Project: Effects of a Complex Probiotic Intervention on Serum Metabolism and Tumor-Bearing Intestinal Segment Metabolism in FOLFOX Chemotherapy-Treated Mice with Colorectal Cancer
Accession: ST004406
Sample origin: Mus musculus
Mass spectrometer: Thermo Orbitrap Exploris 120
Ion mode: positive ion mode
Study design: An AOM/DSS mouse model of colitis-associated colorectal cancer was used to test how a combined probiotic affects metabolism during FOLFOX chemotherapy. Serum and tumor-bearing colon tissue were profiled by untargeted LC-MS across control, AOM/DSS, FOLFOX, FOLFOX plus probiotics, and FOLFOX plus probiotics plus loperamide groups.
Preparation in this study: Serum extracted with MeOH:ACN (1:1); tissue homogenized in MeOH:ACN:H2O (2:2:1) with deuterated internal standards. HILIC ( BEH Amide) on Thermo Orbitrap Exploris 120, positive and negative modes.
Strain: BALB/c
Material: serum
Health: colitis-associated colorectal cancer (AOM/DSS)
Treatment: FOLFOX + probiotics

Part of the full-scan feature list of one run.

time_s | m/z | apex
225 | 638.149 | 1.8e5
225 | 302.073 | 1.7e5
225 | 71.073 | 1.7e5
225 | 526.432 | 1.6e5
225 | 658.508 | 1.4e5
225 | 70.023 | 1.3e5
225 | 205.086 | 1.2e5
225 | 524.371 | 1.1e5
225 | 628.500 | 8.3e4
226 | 521.142 | 1.3e6
226 | 432.222 | 8.6e5
226 | 189.123 | 7.6e5
226 | 491.153 | 5.1e5
226 | 473.142 | 5.1e5
226 | 440.061 | 4.7e5
226 | 225.100 | 3.3e5
226 | 673.221 | 3.3e5
226 | 533.121 | 2.9e5
226 | 227.081 | 1.8e5
226 | 188.176 | 1.6e5
226 | 342.114 | 1.5e5
226 | 167.010 | 1.1e5
226 | 520.509 | 7.8e4
226 | 171.076 | 7.3e4
226 | 142.035 | 7.2e4
226 | 209.165 | 7.0e4
226 | 173.092 | 5.6e4
226 | 266.076 | 1.1e6
226 | 286.151 | 1.1e6
226 | 416.117 | 6.7e5
226 | 188.992 | 6.7e5
226 | 400.196 | 5.9e5
226 | 282.050 | 4.7e5
226 | 414.186 | 4.6e5
226 | 434.128 | 2.2e5
227 | 346.186 | 3.1e5
227 | 388.160 | 2.5e5
227 | 147.084 | 2.1e5
227 | 147.083 | 2.0e5
227 | 184.980 | 1.3e5
227 | 130.044 | 9.5e4
227 | 276.018 | 7.5e4
227 | 112.062 | 4.9e4
228 | 169.058 | 2.9e6
228 | 216.063 | 1.0e6
228 | 185.032 | 6.6e5
228 | 106.050 | 4.4e5
228 | 359.125 | 4.2e5
228 | 147.113 | 3.9e5
228 | 151.048 | 3.1e5
228 | 147.070 | 2.7e5
228 | 430.162 | 2.0e5
228 | 190.119 | 1.5e5
228 | 147.087 | 9.4e4
228 | 212.101 | 9.2e4
228 | 130.056 | 8.8e4
228 | 402.099 | 8.6e4
228 | 446.136 | 8.3e4
228 | 167.022 | 6.3e4
228 | 457.162 | 6.2e4
228 | 246.134 | 6.1e4
228 | 213.098 | 6.0e4
228 | 131.047 | 5.4e4
228 | 612.121 | 4.9e4
228 | 190.144 | 4.6e4
229 | 238.045 | 3.9e5
229 | 260.027 | 2.8e5
229 | 172.083 | 2.7e5
229 | 176.092 | 1.8e5
229 | 224.103 | 1.7e5
229 | 375.099 | 1.5e5
229 | 459.288 | 8.0e4
229 | 213.023 | 7.6e4
229 | 136.062 | 7.2e4
229 | 173.103 | 6.0e4
229 | 110.108 | 5.4e4
229 | 332.171 | 1.9e6
229 | 91.050 | 9.3e4
229 | 255.065 | 7.2e4
229 | 130.055 | 7.1e4
229 | 298.000 | 6.6e4
229 | 168.946 | 5.8e4
229 | 76.076 | 4.6e4
229 | 136.048 | 4.6e4
230 | 288.144 | 1.2e6
230 | 87.055 | 1.3e5
230 | 253.015 | 1.0e5
230 | 126.103 | 9.2e4
230 | 171.088 | 8.8e4
230 | 177.025 | 6.4e4
230 | 140.057 | 5.5e4
230 | 155.043 | 5.3e4
230 | 273.043 | 4.9e4
231 | 225.207 | 4.4e5
231 | 189.160 | 2.8e5
231 | 85.027 | 1.3e5
231 | 96.056 | 9.9e4
231 | 310.154 | 8.0e4
231 | 220.066 | 6.5e4
231 | 189.135 | 6.4e4
231 | 175.144 | 5.4e4
232 | 176.103 | 9.8e5
232 | 198.085 | 5.8e5
232 | 383.204 | 4.0e5
232 | 159.077 | 3.5e5
232 | 203.150 | 1.3e5
232 | 141.077 | 1.3e5
232 | 139.062 | 1.1e5
232 | 114.077 | 6.9e4
232 | 165.066 | 4.6e4
233 | 154.074 | 2.9e6
233 | 148.061 | 2.4e6
233 | 357.213 | 7.8e5
233 | 136.064 | 3.9e5
233 | 102.055 | 3.5e5
233 | 113.082 | 2.4e5
233 | 203.139 | 2.3e5
233 | 89.055 | 1.9e5
233 | 214.059 | 1.6e5
233 | 220.020 | 1.6e5
233 | 214.006 | 1.5e5
233 | 198.038 | 1.5e5
233 | 107.066 | 1.2e5
233 | 137.107 | 1.2e5
233 | 157.061 | 1.1e5
233 | 192.024 | 1.0e5
233 | 388.071 | 8.6e4
233 | 382.057 | 8.3e4
233 | 360.076 | 7.1e4
233 | 354.213 | 7.0e4
233 | 366.089 | 6.9e4
233 | 153.071 | 6.3e4
233 | 178.058 | 5.5e4
233 | 225.121 | 4.8e4
233 | 315.087 | 4.6e4
233 | 157.083 | 7.4e5
233 | 707.421 | 6.8e5
233 | 159.088 | 9.2e4
233 | 636.383 | 8.7e4
233 | 309.129 | 8.7e4
233 | 729.402 | 8.1e4
233 | 265.116 | 7.5e4
234 | 218.125 | 1.4e5
235 | 156.102 | 2.9e5
235 | 176.067 | 2.9e5
235 | 376.196 | 1.2e5
235 | 343.161 | 8.7e4
235 | 282.156 | 4.4e4
236 | 97.051 | 7.6e4
236 | 320.134 | 7.2e4
237 | 184.073 | 8.8e5
237 | 256.095 | 6.3e5
237 | 278.077 | 3.7e5
237 | 266.160 | 3.3e5
237 | 294.051 | 1.3e5
237 | 272.172 | 1.2e5
237 | 220.118 | 1.1e5
237 | 260.172 | 8.7e4
238 | 222.080 | 3.9e5
238 | 219.098 | 2.5e5
238 | 144.928 | 1.2e5
239 | 468.293 | 3.8e5
239 | 252.157 | 6.5e4
239 | 289.072 | 6.1e4
240 | 213.124 | 4.2e5
240 | 263.112 | 3.2e5
240 | 245.113 | 2.4e5
240 | 121.069 | 2.2e5
240 | 133.097 | 2.1e5
240 | 285.094 | 1.4e5
240 | 212.103 | 1.4e5
240 | 197.140 | 1.3e5
240 | 242.127 | 1.1e5
240 | 270.109 | 1.0e5
240 | 262.982 | 6.3e4
240 | 338.145 | 6.2e4
240 | 127.098 | 5.2e4
240 | 268.141 | 4.5e4
241 | 350.181 | 4.7e5
241 | 308.091 | 1.9e5
241 | 314.124 | 1.8e5
241 | 252.098 | 1.6e5
241 | 266.173 | 1.1e5
241 | 107.967 | 1.1e5
241 | 140.093 | 6.7e4
241 | 271.092 | 5.0e4
242 | 246.156 | 3.5e5
242 | 286.140 | 2.9e5
242 | 310.235 | 4.6e4
243 | 227.114 | 9.2e5
243 | 250.178 | 1.8e5
243 | 281.049 | 1.4e5
243 | 249.096 | 1.3e5
243 | 210.088 | 9.8e4
243 | 429.211 | 9.3e4
244 | 229.119 | 2.7e6
244 | 156.077 | 1.5e6
244 | 122.081 | 5.7e5
244 | 289.126 | 5.3e5
244 | 245.125 | 2.0e5
244 | 110.071 | 1.3e5
244 | 301.141 | 1.2e5
244 | 174.099 | 1.1e5
244 | 316.188 | 6.2e4
245 | 275.135 | 1.3e5
245 | 751.411 | 1.1e5
245 | 224.103 | 8.2e4
246 | 205.082 | 1.5e6
246 | 249.108 | 2.1e5
246 | 262.104 | 1.7e5
246 | 231.098 | 1.7e5
246 | 188.055 | 1.5e5
246 | 295.096 | 1.4e5
246 | 374.145 | 1.2e5
246 | 244.093 | 8.4e4
246 | 133.134 | 8.2e4
247 | 144.982 | 5.6e5
247 | 133.061 | 3.7e5
247 | 134.045 | 2.4e5
247 | 540.272 | 1.2e5
247 | 88.039 | 9.3e4
247 | 332.157 | 8.4e4
247 | 136.064 | 5.0e4
248 | 276.196 | 5.0e5
248 | 310.176 | 4.1e5
248 | 137.983 | 4.1e5
248 | 158.913 | 1.9e5
248 | 338.342 | 1.7e5
248 | 120.957 | 1.7e5
248 | 220.916 | 1.6e5
248 | 257.933 | 1.4e5
248 | 277.180 | 1.2e5
248 | 218.975 | 9.7e4
248 | 240.906 | 9.5e4
248 | 376.209 | 7.8e4
248 | 292.942 | 7.1e4
248 | 234.185 | 6.0e4
248 | 116.034 | 4.4e4
248 | 333.141 | 6.9e5
248 | 142.939 | 6.5e5
248 | 212.165 | 7.9e4
248 | 340.865 | 7.2e4
248 | 407.229 | 7.2e4
248 | 230.175 | 5.7e4
248 | 100.039 | 5.6e4
248 | 82.065 | 5.5e4
248 | 191.066 | 5.5e4
249 | 128.071 | 1.8e6
249 | 226.084 | 7.2e5
249 | 262.888 | 5.5e5
249 | 144.066 | 3.3e5
249 | 278.862 | 2.9e5
249 | 288.253 | 2.4e5
249 | 242.079 | 2.4e5
249 | 293.098 | 1.9e5
249 | 114.055 | 1.3e5
249 | 226.180 | 1.3e5
249 | 244.191 | 1.1e5
249 | 155.046 | 8.7e4
249 | 414.786 | 7.0e4
249 | 294.836 | 6.5e4
249 | 168.066 | 6.2e4
249 | 312.155 | 5.9e4
249 | 377.882 | 4.8e4
249 | 89.035 | 4.7e4
249 | 264.884 | 4.6e4
250 | 235.093 | 5.4e5
250 | 298.101 | 4.6e5
250 | 259.093 | 2.3e5
250 | 175.071 | 2.2e5
250 | 213.087 | 2.2e5
250 | 337.143 | 1.6e5
250 | 148.074 | 1.6e5
250 | 309.129 | 1.5e5
250 | 166.086 | 1.3e5
250 | 496.340 | 1.2e5
250 | 336.087 | 1.2e5
250 | 202.071 | 1.1e5
250 | 524.371 | 1.0e5
250 | 166.054 | 1.0e5
250 | 418.050 | 9.0e4
250 | 408.180 | 7.2e4
250 | 241.082 | 6.7e4
250 | 164.046 | 6.5e4
250 | 703.575 | 6.4e4
250 | 213.066 | 6.3e4
250 | 164.092 | 5.1e4
250 | 242.067 | 4.4e4
251 | 176.103 | 4.8e5
251 | 305.145 | 1.7e5
251 | 284.870 | 1.7e5
251 | 300.844 | 1.1e5
251 | 132.066 | 1.1e5
251 | 182.081 | 8.1e4
251 | 138.078 | 6.1e4
251 | 150.058 | 5.7e4
251 | 306.852 | 5.1e4
251 | 164.921 | 2.0e5
251 | 365.174 | 1.6e5
251 | 147.069 | 1.5e5
251 | 180.895 | 1.1e5
251 | 285.120 | 9.2e4
251 | 142.061 | 8.3e4
251 | 314.075 | 8.0e4
251 | 111.067 | 7.1e4
251 | 322.826 | 5.0e4
251 | 187.083 | 4.4e4
252 | 247.129 | 1.9e5
252 | 188.176 | 1.3e5
252 | 443.237 | 9.6e4
252 | 211.192 | 5.7e4
252 | 126.103 | 5.7e4
253 | 232.141 | 1.2e6
253 | 351.159 | 3.1e5
253 | 233.113 | 2.9e5
253 | 174.099 | 1.5e5
253 | 203.139 | 1.2e5
253 | 143.082 | 8.7e4
254 | 180.088 | 3.4e5
254 | 174.135 | 1.3e5
254 | 168.077 | 1.0e5
254 | 196.072 | 5.2e4
255 | 327.080 | 7.3e5
255 | 305.098 | 5.0e5
255 | 173.021 | 1.6e5
255 | 98.984 | 8.0e4
255 | 216.985 | 6.3e4
255 | 126.066 | 5.9e4
255 | 212.043 | 2.9e5
255 | 186.099 | 1.3e5
255 | 418.205 | 1.3e5
256 | 426.246 | 1.1e6
256 | 266.160 | 4.9e5
256 | 331.167 | 1.5e5
256 | 661.328 | 9.2e4
257 | 429.211 | 5.2e4
257 | 185.032 | 4.5e4
258 | 253.203 | 6.5e4
259 | 597.786 | 1.1e6
259 | 608.777 | 1.4e5
259 | 272.172 | 2.2e5
259 | 304.162 | 1.9e5
259 | 204.134 | 1.6e5
259 | 775.082 | 6.2e4
259 | 156.064 | 6.0e4
260 | 289.126 | 7.8e5
260 | 551.239 | 9.0e4
260 | 259.093 | 5.5e4
262 | 140.093 | 5.9e5
262 | 369.225 | 4.5e5
262 | 734.353 | 1.6e5
262 | 156.068 | 1.4e5
262 | 128.954 | 7.9e4
263 | 269.115 | 1.2e5
263 | 158.104 | 1.1e5
263 | 198.135 | 9.8e4
263 | 796.840 | 1.0e5
263 | 537.223 | 9.9e4
263 | 172.923 | 6.2e4
263 | 123.067 | 4.7e4
264 | 277.103 | 1.1e5
264 | 156.949 | 8.2e4
264 | 577.765 | 7.7e4
264 | 255.134 | 6.2e4
264 | 288.167 | 5.7e4
265 | 239.187 | 5.9e4
267 | 83.060 | 9.3e5
267 | 712.831 | 8.7e5
267 | 723.823 | 1.1e5
267 | 332.193 | 9.9e4
267 | 170.102 | 4.7e4
267 | 239.139 | 4.6e4
268 | 662.307 | 4.6e5
268 | 337.172 | 3.1e5
268 | 225.124 | 1.6e5
268 | 874.891 | 1.6e5
268 | 149.129 | 2.2e5
268 | 405.162 | 7.4e4
269 | 675.836 | 7.6e4
271 | 177.123 | 2.9e5
271 | 406.916 | 5.9e4
271 | 200.041 | 5.2e4
272 | 783.335 | 3.6e5
272 | 791.848 | 2.4e5
272 | 794.326 | 2.1e5
272 | 527.590 | 1.3e5
272 | 753.348 | 1.1e5
272 | 233.150 | 1.1e6
272 | 790.882 | 4.2e5
272 | 740.358 | 3.1e5
273 | 178.059 | 1.2e5
273 | 295.150 | 9.7e4
273 | 535.252 | 5.2e4
274 | 770.345 | 1.5e6
274 | 861.385 | 1.4e6
274 | 831.860 | 9.8e5
274 | 781.336 | 3.3e5
274 | 359.125 | 2.5e5
274 | 872.377 | 2.4e5
274 | 839.847 | 2.4e5
